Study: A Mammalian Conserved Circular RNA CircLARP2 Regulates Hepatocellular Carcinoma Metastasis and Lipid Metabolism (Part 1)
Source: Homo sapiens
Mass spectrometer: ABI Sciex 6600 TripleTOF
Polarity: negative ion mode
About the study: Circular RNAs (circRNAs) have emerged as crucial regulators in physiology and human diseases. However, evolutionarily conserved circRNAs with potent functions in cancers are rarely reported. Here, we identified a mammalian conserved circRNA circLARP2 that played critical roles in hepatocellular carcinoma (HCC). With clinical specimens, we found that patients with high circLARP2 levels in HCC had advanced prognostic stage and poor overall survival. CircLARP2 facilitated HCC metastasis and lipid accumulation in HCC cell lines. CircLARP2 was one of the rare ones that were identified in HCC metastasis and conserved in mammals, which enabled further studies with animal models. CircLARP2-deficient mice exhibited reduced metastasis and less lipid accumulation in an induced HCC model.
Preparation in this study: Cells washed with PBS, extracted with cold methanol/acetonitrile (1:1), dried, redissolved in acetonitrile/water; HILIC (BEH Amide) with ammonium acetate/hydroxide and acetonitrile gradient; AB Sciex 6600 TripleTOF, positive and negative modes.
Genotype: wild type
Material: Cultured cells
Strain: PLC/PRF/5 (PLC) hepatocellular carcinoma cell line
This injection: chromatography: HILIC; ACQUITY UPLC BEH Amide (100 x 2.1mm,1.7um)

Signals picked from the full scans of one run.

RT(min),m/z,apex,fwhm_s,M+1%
3.33,922.524,1.1e3,7,-
3.33,965.528,1.1e3,5,-
3.34,848.532,7.3e3,5,-
3.34,829.480,1.5e3,5,-
3.34,673.478,1.5e3,9,47
3.34,119.033,1.3e3,3,-
3.34,892.487,1.2e3,4,-
3.34,295.111,1.1e3,8,-
3.35,788.539,4.1e3,12,-
3.35,387.211,2.4e3,5,31
3.35,819.508,2.2e3,3,-
3.35,312.088,2.1e3,5,-
3.35,277.154,2.1e3,5,28
3.35,785.520,1.7e3,6,-
3.35,342.241,1.2e3,5,-
3.36,821.523,3.4e3,5,46
3.36,207.085,2.0e3,3,-
3.36,158.120,1.7e3,6,-
3.36,99.924,1.4e3,3,-
3.37,805.486,4.2e3,4,-
3.37,893.537,2.6e3,5,-
3.37,164.070,2.4e3,6,-
3.37,228.103,1.1e3,6,-
3.38,220.064,2.1e3,5,21
3.38,218.091,1.2e3,11,-
3.40,227.013,2.6e3,4,15
3.40,425.139,1.2e3,4,-
3.40,313.119,1.1e3,5,-
3.41,333.109,2.0e3,4,-
3.42,186.112,2.0e3,7,-
3.42,272.141,1.3e3,3,-
3.43,144.869,4.0e3,10,-
3.43,413.276,1.2e3,3,-
3.45,579.388,1.3e3,3,-
3.46,495.224,1.3e3,5,-
3.47,192.066,4.2e3,5,14
3.47,371.046,2.8e3,10,-
3.47,293.068,2.5e3,4,-
3.47,358.183,2.0e3,5,18
3.47,779.436,1.9e3,4,48
3.47,74.026,1.4e3,4,-
3.49,303.047,6.2e3,4,16
3.49,375.128,3.0e3,6,33
3.49,135.031,2.8e3,10,-
3.49,304.102,1.2e3,9,-
3.49,678.404,1.1e3,7,44
3.49,777.425,1.1e3,6,-
3.49,116.051,1.1e3,4,-
3.50,411.107,9.6e3,4,27
3.50,283.069,3.9e3,7,-
3.50,201.103,3.1e3,6,-
3.50,244.329,1.5e3,4,-
3.50,298.069,1.1e3,26,-
3.51,174.044,2.5e3,3,-
3.51,176.041,2.2e3,3,-
3.51,190.036,1.3e3,7,-
3.52,327.135,3.7e3,5,-
3.52,358.091,3.1e3,8,-
3.52,360.158,2.9e3,4,-
3.52,305.045,2.3e3,11,-
3.52,295.073,2.2e3,3,-
3.52,188.093,1.6e3,3,-
3.52,409.992,1.1e3,6,-
3.53,305.051,2.2e3,13,-
3.53,751.405,1.6e3,4,50
3.54,217.065,6.9e3,7,11
3.54,183.077,6.0e3,5,11
3.55,353.119,2.4e3,3,-
3.55,139.088,1.6e3,4,-
3.55,836.550,1.4e3,5,-
3.55,574.326,1.2e3,4,-
3.58,243.171,3.8e3,5,-
3.58,499.310,1.2e3,4,-
3.59,303.048,6.6e3,3,-
3.59,448.308,5.2e3,5,32
3.59,432.240,3.6e3,3,33
3.59,261.090,2.5e3,4,-
3.59,293.068,2.4e3,3,-
3.59,263.142,2.0e3,3,-
3.59,227.103,1.7e3,3,-
3.59,358.178,1.5e3,5,-
3.59,292.078,1.3e3,5,-
3.59,266.242,1.2e3,12,-
3.60,172.097,9.7e3,4,16
3.60,130.087,4.8e3,4,-
3.60,560.275,4.1e3,4,-
3.60,148.865,1.5e3,9,-
3.60,314.105,1.3e3,3,-
3.61,142.972,1.5e3,12,-
3.62,193.979,1.8e3,9,-
3.62,515.995,1.1e3,5,-
3.63,424.153,4.6e3,3,-
3.63,390.168,3.0e3,5,-
3.63,366.145,1.2e3,6,-
3.63,354.987,1.2e3,15,-
3.64,456.119,2.8e3,5,-
3.64,285.022,2.6e3,6,21
3.64,199.071,1.4e3,3,-
3.64,348.192,1.4e3,5,-
3.66,475.069,2.8e3,5,-
3.66,367.086,1.8e3,5,-
3.66,369.938,1.4e3,3,-
3.66,549.120,1.3e3,3,-
3.66,207.045,1.2e3,6,-
3.66,248.977,1.1e3,10,-
3.67,561.141,5.5e3,4,33
3.67,328.224,5.1e3,4,21
3.67,697.357,3.9e3,5,35
3.67,134.037,3.7e3,4,-
3.67,595.107,2.5e3,3,43
3.67,355.123,2.1e3,6,-
3.67,569.114,1.7e3,3,-
3.67,302.987,1.3e3,3,-
3.68,560.138,2.2e3,4,-
3.68,423.027,2.0e3,4,-
3.68,378.133,1.9e3,4,-
3.68,597.305,1.8e3,4,-
3.68,358.196,1.7e3,5,-
3.68,140.975,1.7e3,8,-
3.68,197.973,1.5e3,9,-
3.68,248.980,1.3e3,6,-
3.68,330.483,1.3e3,9,-
3.68,144.042,1.2e3,4,-
3.69,249.087,2.1e3,4,-
3.69,542.315,1.9e3,4,-
3.70,293.148,5.0e3,5,-
3.70,419.231,3.4e3,6,-
3.70,356.986,2.5e3,7,-
3.70,354.988,2.1e3,4,-
3.70,449.203,1.9e3,4,-
3.70,355.986,1.8e3,15,-
3.70,380.100,1.7e3,4,-
3.70,329.483,1.6e3,11,-
3.70,382.485,1.6e3,9,-
3.70,148.862,1.5e3,15,-
3.70,274.131,1.5e3,6,-
3.70,142.971,1.5e3,4,-
3.70,517.990,1.3e3,9,-
3.70,515.987,1.2e3,6,-
3.70,489.492,1.1e3,5,-
3.70,490.487,1.1e3,13,-
3.71,263.102,3.3e3,5,-
3.71,195.978,2.3e3,4,-
3.71,193.977,2.0e3,6,-
3.71,409.983,1.9e3,13,-
3.71,600.228,1.2e3,4,-
3.71,383.485,1.2e3,11,-
3.71,407.988,1.2e3,8,-
3.71,410.982,1.1e3,7,-
3.71,436.489,1.1e3,8,-
3.73,142.051,4.0e3,4,-
3.73,148.043,3.1e3,6,-
3.73,527.246,2.2e3,4,-
3.73,462.989,1.8e3,14,-
3.73,420.230,1.3e3,4,-
3.74,275.104,8.6e3,5,-
3.74,229.155,5.4e3,4,-
3.74,293.152,4.4e3,6,-
3.74,301.982,1.7e3,15,-
3.75,124.990,9.1e3,5,-
3.75,293.113,7.6e3,3,-
3.75,364.185,4.9e3,4,-
3.75,215.139,4.4e3,4,-
3.75,119.049,3.0e3,4,-
3.75,300.194,3.0e3,4,-
3.75,311.109,2.9e3,4,-
3.75,441.131,2.6e3,6,-
3.75,162.024,2.5e3,4,-
3.75,314.211,2.4e3,5,-
3.75,107.049,2.3e3,4,-
3.75,631.308,2.3e3,4,-
3.75,146.045,1.9e3,6,-
3.75,197.129,1.8e3,4,-
3.75,399.259,1.7e3,5,-
3.75,209.099,1.7e3,3,-
3.75,176.037,1.6e3,6,-
3.75,297.163,1.4e3,4,-
3.76,265.118,9.9e3,3,-
3.76,296.164,7.7e3,5,-
3.76,279.132,6.0e3,6,-
3.76,266.088,4.9e3,5,-
3.76,144.869,4.7e3,16,-
3.76,385.243,4.4e3,4,28
3.76,79.957,4.0e3,4,-
3.76,94.925,4.0e3,8,-
3.76,266.021,3.9e3,4,-
3.76,286.180,3.3e3,3,-
3.76,268.080,3.2e3,5,-
3.76,300.043,2.9e3,6,-
3.76,471.156,2.8e3,3,-
3.76,251.304,2.6e3,4,-
3.76,334.174,2.2e3,6,-
3.76,152.000,2.2e3,4,-
3.76,340.221,1.8e3,6,-
3.76,210.014,1.6e3,4,-
3.76,215.107,1.6e3,5,-
3.76,82.954,1.6e3,10,-
3.76,777.449,1.6e3,3,-
3.76,786.521,1.5e3,7,-
3.76,220.063,1.5e3,5,-
3.76,163.839,1.4e3,6,-
3.76,258.058,1.3e3,5,-
3.76,310.049,1.2e3,3,-
3.76,429.270,1.2e3,6,-
3.76,732.385,1.1e3,3,-
3.76,400.101,1.1e3,8,-
3.77,130.889,8.0e3,8,15
3.77,273.143,7.7e3,4,-
3.77,344.060,6.6e3,3,31
3.77,128.891,6.0e3,8,-
3.77,146.865,5.8e3,16,-
3.77,177.033,4.9e3,6,-
3.77,261.091,3.9e3,4,21
3.77,154.063,3.8e3,4,-
3.77,405.214,2.8e3,3,-
3.77,148.866,1.8e3,4,-
3.77,123.057,1.8e3,3,-
3.77,786.534,1.7e3,13,74
3.77,261.058,1.7e3,9,-
3.77,167.043,1.6e3,5,-
3.77,836.541,1.5e3,5,-
3.77,303.049,1.3e3,6,-
3.77,337.090,1.2e3,5,-
3.77,161.845,1.2e3,6,-
3.77,129.892,1.1e3,4,-
3.77,144.029,1.1e3,3,-
3.79,185.057,8.0e3,3,-
3.79,198.953,7.5e3,3,-
3.79,269.054,7.4e3,3,17
3.79,258.922,6.5e3,3,-
3.79,231.046,5.6e3,3,-
3.79,219.015,4.7e3,2,-
3.79,358.090,3.8e3,3,-
3.79,330.207,3.6e3,3,-
3.79,197.047,3.1e3,4,-
3.79,277.088,3.0e3,5,-
3.79,429.234,2.2e3,3,-
3.79,316.134,2.2e3,3,-
3.79,357.110,2.2e3,4,-
3.79,171.141,2.1e3,10,-
3.79,254.044,1.9e3,6,-
3.79,261.055,1.8e3,6,-
3.79,431.199,1.8e3,6,-
3.79,216.120,1.7e3,3,-
3.79,371.098,1.7e3,4,-
3.79,78.958,1.7e3,3,-
3.79,232.068,1.6e3,5,-
3.79,153.066,1.5e3,4,-
3.79,192.034,1.2e3,3,-
3.80,188.091,5.8e3,3,-
3.80,116.927,3.6e3,4,-
3.80,199.072,2.3e3,6,-
3.80,256.058,1.8e3,7,-
3.80,214.107,1.7e3,3,-
3.80,122.977,1.2e3,2,-
3.81,160.842,7.3e3,6,-
3.81,162.839,6.6e3,7,-
3.81,217.004,4.4e3,5,-
3.81,141.017,2.8e3,4,-
3.81,121.028,2.7e3,4,-
3.81,164.835,2.7e3,10,-
3.81,135.892,2.6e3,5,-
3.81,568.336,2.4e3,6,37
3.81,134.046,1.4e3,4,-
3.81,360.243,1.1e3,6,-
3.82,136.891,9.2e3,6,14
3.82,99.925,1.5e3,4,-
3.83,522.279,2.8e3,6,32
3.83,153.867,1.4e3,15,-
3.83,263.094,1.3e3,6,-
3.84,199.804,5.1e3,17,-
3.84,243.967,1.6e3,9,-
3.86,221.011,8.7e3,5,13
3.86,248.986,4.0e3,4,-
3.86,88.752,3.3e3,5,-
3.86,87.008,2.5e3,6,-
3.86,71.014,2.4e3,7,-
3.86,225.007,1.1e3,5,-
3.87,201.040,8.3e3,5,-
3.87,111.056,5.4e3,5,-
3.87,115.020,3.6e3,8,-
3.87,301.048,2.3e3,3,-
3.87,379.077,2.0e3,3,-
3.87,132.015,1.8e3,6,-
3.88,274.011,5.8e3,5,-
3.88,568.270,4.3e3,5,35
3.88,397.077,2.4e3,5,-
3.88,74.025,2.0e3,5,-
3.88,132.011,1.9e3,11,13
3.88,171.027,1.7e3,18,-
3.88,550.314,1.3e3,5,-
3.88,138.021,1.3e3,9,-
3.89,246.992,8.4e3,5,10
3.89,269.053,6.6e3,6,-
3.89,233.078,6.3e3,4,12
3.89,819.464,2.7e3,4,57
3.89,570.286,1.2e3,6,-
3.90,333.010,2.6e3,3,-
3.90,271.053,2.3e3,6,-
3.90,259.076,2.2e3,5,-
3.91,155.011,4.8e3,6,-
3.91,619.283,2.6e3,5,-
3.91,300.156,1.8e3,4,-
3.91,620.295,1.3e3,3,-
3.91,546.288,1.2e3,8,-
3.91,200.023,1.2e3,4,-
3.92,599.317,7.2e3,4,31
3.92,147.065,1.3e3,4,-
3.92,544.267,1.2e3,6,-
3.92,201.800,1.1e3,11,-
3.93,195.810,8.2e3,17,-
3.93,151.062,6.1e3,5,-
3.93,651.357,2.1e3,4,32
3.93,598.306,1.8e3,4,-
3.93,311.116,1.6e3,4,-
3.93,385.211,1.3e3,5,-
3.94,144.102,2.3e3,7,-
3.97,270.974,2.3e3,6,-
3.97,279.068,1.6e3,6,-
3.97,217.049,1.4e3,6,-
3.97,312.051,1.3e3,4,-
3.98,197.808,1.0e4,16,4
3.98,254.089,5.7e3,4,12
3.98,202.071,3.7e3,4,-
3.98,496.267,3.7e3,5,26
3.98,270.977,1.9e3,13,-
3.98,180.051,1.6e3,4,-
3.98,352.107,1.4e3,4,29
3.98,118.051,1.4e3,4,-
3.98,300.090,1.3e3,6,-
3.98,635.316,1.2e3,6,-
3.98,201.802,1.1e3,8,-
3.98,312.046,1.1e3,5,-
3.98,300.194,1.1e3,6,-
3.99,199.073,7.1e3,4,-
3.99,201.056,5.5e3,7,-
3.99,625.336,3.8e3,4,32
3.99,494.252,2.1e3,5,-
3.99,103.038,2.0e3,10,-
3.99,643.289,2.0e3,4,-
3.99,330.161,1.7e3,5,-
3.99,571.289,1.3e3,4,-
4.00,215.103,5.3e3,4,-
4.00,200.062,2.0e3,8,-
4.00,609.301,2.0e3,4,31
4.00,250.079,1.5e3,4,-
4.00,160.038,1.2e3,8,-
4.00,613.337,1.1e3,4,47
4.01,189.040,7.0e3,5,-
4.01,103.040,2.5e3,9,-
4.01,188.093,1.8e3,4,-
4.01,611.322,1.7e3,3,-
4.01,294.037,1.5e3,5,24
4.01,291.100,1.4e3,6,-
4.03,192.052,6.2e3,5,10
4.03,221.066,5.0e3,4,-
4.03,91.022,3.6e3,4,-
4.03,526.164,2.7e3,4,45
4.03,157.122,2.4e3,21,-
4.03,657.279,1.9e3,5,-
4.03,73.030,1.7e3,9,-
4.03,278.023,1.5e3,4,-
4.04,227.103,5.4e3,3,-
4.04,564.302,2.6e3,4,-
4.04,185.056,1.9e3,4,-
4.04,237.078,1.4e3,5,-
4.05,595.289,3.1e3,4,32
4.05,231.044,1.9e3,5,-
4.05,215.032,1.8e3,7,-
4.05,237.082,1.4e3,7,-
4.05,165.019,1.1e3,6,-
4.06,277.071,5.2e3,3,14
4.06,585.305,2.3e3,4,-
4.06,248.972,1.4e3,11,-
4.07,201.036,6.6e3,3,-
4.07,318.098,1.6e3,3,-
4.09,269.087,3.8e3,4,-
4.09,219.009,1.6e3,3,-
4.09,138.020,1.3e3,14,-
4.09,134.046,1.2e3,5,-
4.09,359.123,1.1e3,4,-
4.10,571.287,7.9e3,4,28
4.11,276.084,6.6e3,3,-
4.11,231.135,2.9e3,6,-
4.11,335.046,2.5e3,4,-
4.12,179.056,9.9e3,7,8
4.12,344.134,3.6e3,5,29
4.12,698.132,2.6e3,3,-
4.12,569.275,1.8e3,3,-
4.12,434.168,1.4e3,3,-
4.12,353.101,1.3e3,5,-
4.13,773.180,8.8e3,3,-
4.13,570.143,6.1e3,3,-
4.13,160.063,3.7e3,5,-
4.13,635.338,3.6e3,3,36
4.13,118.066,1.9e3,4,-
4.13,976.207,1.8e3,3,-
4.13,814.199,1.3e3,3,-
4.13,534.102,1.1e3,3,-
4.14,238.004,6.6e3,4,-
